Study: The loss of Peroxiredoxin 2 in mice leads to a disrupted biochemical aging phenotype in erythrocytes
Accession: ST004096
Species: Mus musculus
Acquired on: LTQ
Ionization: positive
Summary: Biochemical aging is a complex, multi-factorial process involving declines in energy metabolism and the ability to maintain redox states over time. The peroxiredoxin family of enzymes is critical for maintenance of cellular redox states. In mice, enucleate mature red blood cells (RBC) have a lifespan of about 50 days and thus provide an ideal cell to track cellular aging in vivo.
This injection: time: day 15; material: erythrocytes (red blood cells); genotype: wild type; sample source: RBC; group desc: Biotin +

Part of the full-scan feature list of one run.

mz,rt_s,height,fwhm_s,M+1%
435.7,374,3.6e5,2,-
434.5,374,2.3e5,2,-
477.9,374,1.4e5,4,-
422.4,374,1.2e5,4,-
854.3,374,3.6e5,2,28
857.4,374,2.5e5,2,-
829.8,374,2.3e5,4,-
441.3,374,1.7e5,4,32
858.8,374,1.4e5,2,60
433.7,374,1.4e5,3,-
419.0,375,1.9e6,4,29
852.2,375,1.9e5,4,-
825.4,375,8.5e4,9,-
435.1,375,4.9e5,4,-
852.8,375,4.7e5,3,86
163.1,375,1.0e5,24,-
851.8,375,9.5e4,4,-
636.2,376,3.8e5,3,40
391.0,376,2.1e5,13,-
155.0,376,8.9e4,11,-
436.9,376,8.4e4,4,-
179.1,376,8.3e4,8,-
164.9,376,5.0e5,6,-
196.8,376,2.7e5,15,-
101.2,376,1.2e5,17,-
792.3,376,8.6e4,4,48
180.1,376,2.2e5,3,-
436.1,376,1.4e5,2,-
174.1,376,1.0e5,11,-
186.1,376,8.8e4,34,-
194.1,377,1.0e5,3,-
166.1,377,9.8e4,33,-
167.0,378,1.7e5,45,-
200.0,378,8.8e4,29,-
246.0,379,1.2e5,5,21
205.1,379,1.0e5,5,-
184.1,379,9.3e4,13,-
336.8,380,1.5e5,7,22
172.1,381,9.8e4,5,-
198.0,382,1.8e5,22,-
324.3,382,1.0e5,16,-
135.1,383,2.2e5,15,-
150.1,383,7.8e4,29,-
151.1,384,2.6e5,20,-
185.1,384,8.6e4,25,-
169.1,385,1.1e5,45,-
195.8,385,1.1e6,15,-
394.4,385,1.4e5,4,-
164.0,386,2.2e5,21,-
124.1,387,8.0e4,33,-
152.1,387,1.0e5,35,-
209.8,389,2.1e5,25,-
394.4,395,8.3e4,4,-
182.0,396,1.1e5,37,-
195.1,398,8.8e4,3,-
195.2,404,9.1e4,11,-
123.1,405,8.8e4,2,-
127.2,408,9.6e4,3,-
148.1,408,9.0e4,2,-
394.4,424,7.9e4,7,-
